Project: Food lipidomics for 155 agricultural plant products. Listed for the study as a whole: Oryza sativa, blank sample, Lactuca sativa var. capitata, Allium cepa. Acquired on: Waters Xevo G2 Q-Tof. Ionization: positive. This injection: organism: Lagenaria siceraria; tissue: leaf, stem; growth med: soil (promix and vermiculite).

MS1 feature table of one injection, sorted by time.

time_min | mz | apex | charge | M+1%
6.62 | 1467.940 | 6.8e2 | - | -
6.62 | 695.458 | 4.5e2 | - | -
6.62 | 279.161 | 3.5e2 | - | -
6.62 | 816.713 | 3.5e2 | 1 | 74
6.62 | 765.600 | 3.4e2 | - | -
6.63 | 760.675 | 5.4e2 | - | -
6.64 | 1000.802 | 1.2e3 | 1 | 54
6.64 | 155.119 | 6.6e2 | - | -
6.64 | 1465.999 | 5.0e2 | - | -
6.64 | 545.547 | 5.0e2 | - | -
6.64 | 888.774 | 3.3e2 | - | -
6.64 | 718.525 | 3.2e2 | - | -
6.66 | 1076.838 | 1.5e3 | 1 | 46
6.66 | 865.684 | 9.6e2 | 1 | 86
6.66 | 874.581 | 7.1e2 | - | -
6.66 | 190.961 | 5.6e2 | - | -
6.66 | 775.701 | 4.2e2 | 1 | 63
6.66 | 907.545 | 3.2e2 | - | -
6.67 | 1445.921 | 7.6e2 | - | -
6.67 | 788.735 | 7.4e2 | - | -
6.67 | 581.468 | 7.0e2 | - | -
6.67 | 535.408 | 5.2e2 | - | -
6.67 | 883.543 | 3.6e2 | - | -
6.67 | 739.704 | 3.2e2 | - | -
6.67 | 785.574 | 3.2e2 | - | -
6.67 | 868.679 | 5.0e2 | - | -
6.68 | 544.542 | 1.1e3 | - | -
6.68 | 183.149 | 8.3e2 | - | -
6.68 | 429.310 | 3.4e2 | - | -
6.69 | 782.569 | 5.9e2 | - | -
6.69 | 789.718 | 5.2e2 | - | -
6.69 | 114.093 | 5.2e2 | - | -
6.69 | 844.612 | 4.5e2 | - | -
6.70 | 537.517 | 7.0e2 | - | -
6.70 | 1446.944 | 4.9e2 | - | -
6.70 | 596.477 | 4.6e2 | - | -
6.70 | 537.574 | 3.9e2 | - | -
6.70 | 886.779 | 3.7e2 | - | -
6.70 | 882.667 | 3.5e2 | - | -
6.70 | 688.479 | 1.2e3 | - | -
6.70 | 710.472 | 9.1e2 | 1 | 52
6.70 | 139.123 | 7.1e2 | - | -
6.70 | 708.690 | 6.8e2 | - | -
6.70 | 921.764 | 5.1e2 | - | -
6.70 | 714.528 | 3.7e2 | - | -
6.71 | 553.541 | 9.8e2 | - | -
6.71 | 170.130 | 9.2e2 | - | -
6.71 | 892.528 | 7.9e2 | - | -
6.71 | 908.521 | 7.2e2 | - | -
6.71 | 930.622 | 6.7e2 | - | -
6.71 | 846.700 | 5.0e2 | - | -
6.71 | 125.108 | 4.4e2 | - | -
6.71 | 887.759 | 3.5e2 | - | -
6.71 | 1107.805 | 7.9e2 | 1 | 89
6.71 | 782.580 | 7.3e2 | - | -
6.71 | 759.576 | 6.5e2 | - | -
6.71 | 786.608 | 6.5e2 | - | -
6.71 | 883.716 | 4.9e2 | - | -
6.71 | 884.707 | 3.5e2 | - | -
6.72 | 1103.847 | 1.5e3 | - | -
6.72 | 128.107 | 1.0e3 | - | -
6.72 | 147.932 | 1.0e3 | - | -
6.72 | 913.742 | 9.8e2 | - | -
6.72 | 917.707 | 6.9e2 | - | -
6.72 | 519.539 | 5.1e2 | - | -
6.72 | 392.285 | 4.5e2 | - | -
6.72 | 910.738 | 4.0e2 | - | -
6.72 | 917.722 | 8.0e2 | - | -
6.72 | 716.516 | 3.7e2 | - | -
6.72 | 896.719 | 3.6e2 | - | -
6.73 | 593.579 | 9.4e2 | - | -
6.73 | 427.374 | 7.9e2 | - | -
6.73 | 691.513 | 7.1e2 | - | -
6.73 | 954.791 | 4.3e2 | - | -
6.73 | 301.218 | 3.8e2 | - | -
6.73 | 784.568 | 3.6e2 | - | -
6.73 | 594.582 | 1.2e3 | - | -
6.73 | 1026.826 | 5.1e2 | - | -
6.73 | 129.104 | 4.8e2 | - | -
6.73 | 1446.964 | 4.2e2 | - | -
6.73 | 911.751 | 4.0e2 | - | -
6.73 | 715.502 | 3.2e2 | - | -
6.74 | 1107.786 | 1.3e3 | 1 | 56
6.74 | 914.735 | 5.5e2 | - | -
6.74 | 774.689 | 5.2e2 | - | -
6.74 | 907.531 | 5.1e2 | 1 | 79
6.74 | 573.486 | 3.7e2 | - | -
6.74 | 139.125 | 3.5e2 | - | -
6.75 | 1059.827 | 1.1e3 | - | -
6.75 | 170.128 | 9.7e2 | - | -
6.75 | 782.555 | 8.5e2 | - | -
6.75 | 929.606 | 7.8e2 | - | -
6.75 | 874.589 | 6.6e2 | - | -
6.75 | 427.388 | 4.3e2 | - | -
6.75 | 118.085 | 3.3e2 | - | -
6.75 | 931.618 | 3.1e2 | - | -
6.75 | 714.497 | 1.1e3 | - | -
6.75 | 780.552 | 9.2e2 | - | -
6.75 | 149.024 | 9.0e2 | - | -
6.75 | 537.512 | 7.6e2 | - | -
6.75 | 689.498 | 6.3e2 | - | -
6.75 | 580.565 | 5.7e2 | - | -
6.75 | 651.631 | 5.0e2 | - | -
6.75 | 778.546 | 4.6e2 | - | -
6.75 | 760.572 | 4.6e2 | - | -
6.75 | 693.472 | 4.5e2 | - | -
6.75 | 814.713 | 3.5e2 | - | -
6.76 | 756.548 | 1.2e3 | - | -
6.76 | 725.596 | 5.1e2 | - | -
6.76 | 772.679 | 1.3e3 | 1 | 68
6.76 | 568.422 | 5.2e2 | - | -
6.76 | 722.665 | 4.2e2 | - | -
6.76 | 1447.949 | 3.8e2 | - | -
6.77 | 749.626 | 1.0e3 | - | -
6.77 | 895.542 | 7.7e2 | - | -
6.77 | 910.754 | 4.3e2 | - | -
6.77 | 896.691 | 3.2e2 | - | -
6.77 | 171.148 | 7.0e2 | - | -
6.77 | 784.586 | 6.3e2 | 1 | 72
6.77 | 151.123 | 5.0e2 | - | -
6.77 | 762.709 | 4.9e2 | - | -
6.77 | 874.601 | 3.6e2 | - | -
6.77 | 597.488 | 3.2e2 | - | -
6.77 | 907.522 | 6.0e2 | - | -
6.77 | 691.505 | 4.1e2 | - | -
6.77 | 884.708 | 4.0e2 | - | -
6.78 | 1463.967 | 1.4e3 | - | -
6.78 | 114.091 | 7.8e2 | - | -
6.78 | 111.092 | 7.4e2 | - | -
6.78 | 898.732 | 4.9e2 | - | -
6.78 | 716.529 | 4.3e2 | - | -
6.78 | 279.160 | 3.9e2 | - | -
6.78 | 756.558 | 1.1e3 | - | -
6.78 | 149.932 | 1.0e3 | - | -
6.78 | 593.572 | 7.3e2 | - | -
6.78 | 884.687 | 6.4e2 | - | -
6.78 | 1438.979 | 5.5e2 | - | -
6.78 | 427.375 | 4.9e2 | - | -
6.78 | 781.557 | 4.8e2 | - | -
6.78 | 580.561 | 4.8e2 | - | -
6.79 | 762.691 | 1.0e3 | - | -
6.79 | 594.586 | 8.7e2 | - | -
6.79 | 740.686 | 6.3e2 | - | -
6.79 | 760.585 | 3.8e2 | - | -
6.79 | 874.573 | 6.8e2 | - | -
6.80 | 580.466 | 1.0e3 | - | -
6.80 | 593.461 | 6.5e2 | - | -
6.80 | 671.635 | 6.4e2 | - | -
6.80 | 1460.947 | 5.1e2 | 1 | 35
6.80 | 622.581 | 4.1e2 | - | -
6.80 | 712.514 | 3.7e2 | - | -
6.80 | 569.441 | 3.3e2 | - | -
6.80 | 675.581 | 3.2e2 | - | -
6.80 | 594.573 | 8.5e2 | - | -
6.80 | 553.527 | 6.5e2 | - | -
6.80 | 783.580 | 6.1e2 | - | -
6.80 | 596.588 | 5.9e2 | - | -
6.80 | 1469.960 | 5.9e2 | - | -
6.81 | 871.698 | 1.5e3 | - | -
6.81 | 580.447 | 7.7e2 | - | -
6.81 | 709.649 | 4.8e2 | - | -
6.81 | 695.460 | 4.3e2 | - | -
6.81 | 1057.801 | 4.1e2 | - | -
6.81 | 858.687 | 4.0e2 | - | -
6.82 | 1447.967 | 8.4e2 | - | -
6.82 | 301.218 | 6.6e2 | - | -
6.82 | 929.613 | 5.5e2 | - | -
6.82 | 886.741 | 4.8e2 | 1 | 77
6.82 | 786.575 | 4.7e2 | - | -
6.82 | 885.562 | 4.3e2 | - | -
6.82 | 757.561 | 4.1e2 | - | -
6.82 | 671.457 | 3.4e2 | - | -
6.82 | 750.629 | 9.7e2 | - | -
6.82 | 593.471 | 8.2e2 | - | -
6.82 | 1055.851 | 6.3e2 | - | -
6.83 | 808.541 | 1.5e3 | 1 | 34
6.83 | 1008.806 | 1.4e3 | 1 | 76
6.83 | 758.718 | 1.1e3 | 1 | 73
6.83 | 862.692 | 1.0e3 | 1 | 43
6.83 | 470.490 | 6.2e2 | - | -
6.83 | 142.123 | 5.5e2 | - | -
6.83 | 554.449 | 4.6e2 | - | -
6.83 | 721.628 | 4.4e2 | - | -
6.84 | 699.648 | 7.7e2 | - | -
6.84 | 710.476 | 7.2e2 | - | -
6.84 | 744.693 | 6.9e2 | - | -
6.84 | 149.028 | 5.8e2 | - | -
6.84 | 1445.938 | 5.0e2 | - | -
6.85 | 1449.960 | 8.8e2 | - | -
6.85 | 595.480 | 7.7e2 | - | -
6.85 | 909.518 | 7.2e2 | - | -
6.85 | 871.716 | 5.1e2 | - | -
6.85 | 713.490 | 4.3e2 | - | -
6.85 | 856.524 | 3.5e2 | - | -
6.86 | 553.437 | 1.5e3 | - | -
6.86 | 700.658 | 8.0e2 | - | -
6.86 | 139.122 | 3.5e2 | - | -
6.86 | 910.738 | 3.2e2 | - | -
6.87 | 895.553 | 4.8e2 | - | -
6.87 | 1050.854 | 4.0e2 | - | -
6.87 | 700.673 | 3.5e2 | - | -
6.88 | 1035.827 | 9.5e2 | 1 | 49
6.88 | 1052.861 | 7.6e2 | - | -
6.88 | 907.245 | 6.6e2 | - | -
6.88 | 898.714 | 5.7e2 | - | -
6.88 | 596.487 | 3.9e2 | - | -
6.88 | 760.577 | 3.1e2 | - | -
6.89 | 906.257 | 7.3e2 | - | -
6.89 | 724.685 | 4.2e2 | - | -
6.89 | 207.156 | 3.9e2 | - | -
6.90 | 1470.979 | 4.7e2 | - | -
6.90 | 531.508 | 4.6e2 | - | -
6.90 | 1440.004 | 3.9e2 | - | -
6.90 | 595.489 | 9.5e2 | - | -
6.90 | 111.089 | 9.2e2 | - | -
6.90 | 427.380 | 6.5e2 | - | -
6.90 | 867.653 | 5.7e2 | - | -
6.90 | 1037.827 | 3.6e2 | - | -
6.91 | 764.709 | 8.5e2 | 1 | 68
6.91 | 713.479 | 7.2e2 | - | -
6.91 | 690.505 | 1.2e3 | - | -
6.91 | 693.441 | 6.7e2 | - | -
6.91 | 901.029 | 5.1e2 | 2 | 158
6.91 | 747.598 | 4.4e2 | - | -
6.91 | 728.622 | 3.4e2 | - | -
6.92 | 866.624 | 1.1e3 | - | -
6.92 | 1448.973 | 1.1e3 | - | -
6.92 | 536.514 | 1.1e3 | - | -
6.92 | 922.697 | 4.4e2 | - | -
6.92 | 786.610 | 4.1e2 | - | -
6.92 | 846.701 | 3.9e2 | - | -
6.92 | 593.455 | 3.2e2 | - | -
6.92 | 829.717 | 1.3e3 | - | -
6.92 | 778.566 | 6.5e2 | - | -
6.92 | 757.559 | 5.1e2 | - | -
6.92 | 553.533 | 4.2e2 | - | -
6.92 | 142.122 | 3.9e2 | - | -
6.93 | 710.467 | 1.2e3 | - | -
6.93 | 536.425 | 1.1e3 | - | -
6.93 | 812.657 | 1.1e3 | - | -
6.93 | 552.436 | 9.3e2 | - | -
6.93 | 902.534 | 8.7e2 | - | -
6.93 | 1034.836 | 7.7e2 | - | -
6.93 | 137.108 | 3.8e2 | - | -
6.93 | 926.749 | 3.4e2 | - | -
6.93 | 829.702 | 1.0e3 | - | -
6.93 | 114.090 | 7.1e2 | - | -
6.93 | 171.149 | 6.9e2 | - | -
6.93 | 279.159 | 4.0e2 | - | -
6.93 | 778.529 | 3.9e2 | - | -
6.94 | 756.556 | 1.4e3 | - | -
6.94 | 784.581 | 7.7e2 | - | -
6.94 | 1463.969 | 6.3e2 | - | -
6.94 | 783.569 | 6.1e2 | - | -
6.94 | 554.443 | 5.6e2 | - | -
6.94 | 899.722 | 5.5e2 | - | -
6.94 | 870.705 | 5.4e2 | - | -
6.94 | 715.507 | 5.1e2 | - | -
6.94 | 913.542 | 4.2e2 | - | -
6.94 | 449.330 | 4.0e2 | - | -
6.94 | 450.358 | 3.5e2 | - | -
6.94 | 551.427 | 3.3e2 | - | -
6.94 | 902.036 | 1.1e3 | 1 | 62
6.94 | 114.092 | 6.4e2 | - | -
6.94 | 1445.992 | 3.5e2 | - | -
6.95 | 169.134 | 1.4e3 | - | -
6.95 | 780.535 | 1.2e3 | - | -
6.95 | 170.150 | 8.5e2 | - | -
6.95 | 580.471 | 8.2e2 | - | -
6.95 | 188.962 | 7.8e2 | - | -
6.95 | 1010.825 | 5.5e2 | - | -
6.95 | 537.427 | 4.7e2 | - | -
6.95 | 1078.867 | 4.6e2 | - | -
6.95 | 301.217 | 4.5e2 | - | -
6.95 | 975.820 | 4.1e2 | - | -
6.95 | 549.510 | 3.8e2 | - | -
6.95 | 748.679 | 3.6e2 | - | -
6.95 | 714.510 | 9.6e2 | - | -
6.95 | 764.716 | 7.1e2 | - | -
6.95 | 1010.863 | 6.3e2 | - | -
6.95 | 786.595 | 5.9e2 | - | -
6.95 | 903.533 | 5.3e2 | - | -
6.95 | 1449.960 | 4.0e2 | - | -
6.95 | 188.958 | 7.4e2 | - | -
6.95 | 813.661 | 6.5e2 | - | -
6.95 | 898.705 | 5.7e2 | - | -
6.95 | 926.763 | 5.5e2 | - | -
6.95 | 886.750 | 5.4e2 | - | -
6.95 | 907.516 | 5.3e2 | - | -
6.96 | 892.547 | 6.0e2 | - | -
6.96 | 392.281 | 4.3e2 | - | -
6.96 | 552.548 | 3.1e2 | - | -
6.96 | 169.134 | 1.5e3 | - | -
6.96 | 125.107 | 5.8e2 | - | -
6.96 | 780.576 | 4.7e2 | - | -
6.96 | 155.120 | 4.6e2 | - | -
6.96 | 1051.887 | 4.2e2 | - | -
6.97 | 781.566 | 3.3e2 | - | -
6.97 | 565.588 | 6.8e2 | - | -
6.97 | 714.483 | 5.4e2 | - | -
6.97 | 207.160 | 3.7e2 | - | -
6.97 | 760.570 | 3.5e2 | - | -
6.98 | 170.130 | 1.1e3 | - | -
6.98 | 757.566 | 5.1e2 | - | -
6.98 | 551.419 | 4.2e2 | - | -
6.98 | 1052.884 | 3.7e2 | - | -
6.98 | 784.580 | 3.2e2 | - | -
6.98 | 886.727 | 1.3e3 | - | -
6.98 | 906.546 | 3.4e2 | - | -
6.99 | 594.482 | 6.2e2 | - | -
6.99 | 887.748 | 5.7e2 | - | -
6.99 | 778.543 | 4.6e2 | - | -
6.99 | 595.481 | 1.1e3 | 1 | 44
6.99 | 782.575 | 6.9e2 | - | -
6.99 | 748.693 | 3.3e2 | - | -
6.99 | 565.597 | 3.2e2 | - | -
6.99 | 780.554 | 8.0e2 | - | -
6.99 | 907.538 | 7.1e2 | - | -
6.99 | 716.522 | 5.2e2 | - | -
6.99 | 427.382 | 4.9e2 | - | -
6.99 | 338.341 | 4.7e2 | - | -
6.99 | 139.124 | 4.4e2 | - | -
6.99 | 828.643 | 4.3e2 | - | -
7.00 | 1011.854 | 9.0e2 | - | -
7.00 | 689.493 | 7.1e2 | - | -
7.00 | 898.732 | 5.7e2 | - | -
7.00 | 714.643 | 4.3e2 | - | -
7.00 | 754.725 | 4.3e2 | - | -
7.00 | 849.311 | 3.7e2 | - | -
7.00 | 581.471 | 1.0e3 | - | -
7.00 | 183.152 | 6.7e2 | - | -
7.00 | 759.570 | 5.1e2 | - | -
7.00 | 873.627 | 3.5e2 | - | -
7.01 | 537.441 | 5.1e2 | - | -
7.01 | 550.414 | 5.0e2 | - | -
7.01 | 760.584 | 3.4e2 | - | -
7.01 | 846.295 | 1.2e3 | - | -
7.01 | 724.663 | 9.8e2 | - | -
7.01 | 850.280 | 6.2e2 | - | -
7.01 | 778.523 | 5.9e2 | - | -
7.01 | 792.712 | 3.3e2 | 1 | 49
7.01 | 917.733 | 3.1e2 | - | -
7.02 | 688.487 | 1.3e3 | - | -
7.02 | 886.718 | 1.1e3 | - | -
7.02 | 847.280 | 1.0e3 | - | -
7.02 | 1466.979 | 9.3e2 | - | -
7.02 | 757.553 | 5.9e2 | - | -
7.02 | 552.538 | 4.9e2 | - | -
7.02 | 740.674 | 4.4e2 | - | -
7.02 | 848.293 | 1.3e3 | - | -
7.02 | 764.711 | 1.0e3 | 1 | 49
7.02 | 782.543 | 7.6e2 | - | -
7.02 | 125.107 | 4.6e2 | - | -
7.02 | 112.115 | 4.4e2 | - | -
7.02 | 1470.934 | 4.2e2 | - | -
7.02 | 695.460 | 3.7e2 | - | -
7.03 | 520.510 | 9.7e2 | - | -
7.03 | 909.518 | 6.2e2 | - | -
7.03 | 171.150 | 5.7e2 | - | -
7.03 | 838.737 | 5.6e2 | - | -
7.03 | 890.719 | 5.1e2 | - | -
7.03 | 802.718 | 4.6e2 | - | -
7.03 | 207.157 | 3.2e2 | - | -
7.03 | 698.638 | 8.3e2 | 1 | 37
7.03 | 817.752 | 6.8e2 | - | -
7.03 | 1010.852 | 5.7e2 | - | -
7.03 | 844.723 | 4.7e2 | - | -
7.03 | 780.650 | 4.3e2 | - | -
7.03 | 912.759 | 4.2e2 | - | -
7.03 | 1052.886 | 3.5e2 | - | -
7.03 | 917.746 | 3.4e2 | - | -
7.03 | 871.700 | 3.3e2 | - | -
7.03 | 716.541 | 3.3e2 | - | -
7.04 | 1440.980 | 5.9e2 | - | -
7.04 | 763.700 | 3.5e2 | - | -
7.04 | 829.671 | 3.2e2 | - | -
7.04 | 763.687 | 5.6e2 | - | -
7.04 | 1462.989 | 5.4e2 | - | -
7.04 | 551.421 | 4.5e2 | - | -
7.04 | 537.423 | 4.0e2 | - | -
7.04 | 764.702 | 1.1e3 | - | -
7.04 | 190.955 | 6.9e2 | - | -
7.04 | 1442.003 | 5.0e2 | - | -
7.04 | 1468.058 | 3.5e2 | - | -
7.05 | 595.486 | 1.5e3 | - | -
7.05 | 873.583 | 1.2e3 | 1 | 26
7.05 | 427.374 | 6.0e2 | - | -
7.05 | 892.529 | 5.7e2 | - | -
7.05 | 155.120 | 5.3e2 | - | -
7.05 | 895.528 | 5.2e2 | - | -
7.05 | 580.585 | 4.9e2 | - | -
7.05 | 779.654 | 4.8e2 | - | -
7.05 | 691.509 | 4.7e2 | - | -
7.05 | 728.636 | 3.7e2 | - | -
7.05 | 792.691 | 3.2e2 | - | -
7.06 | 758.580 | 7.1e2 | - | -
7.06 | 740.685 | 6.8e2 | - | -
7.06 | 780.641 | 6.7e2 | - | -
7.06 | 710.473 | 6.5e2 | - | -
7.06 | 553.444 | 6.3e2 | - | -
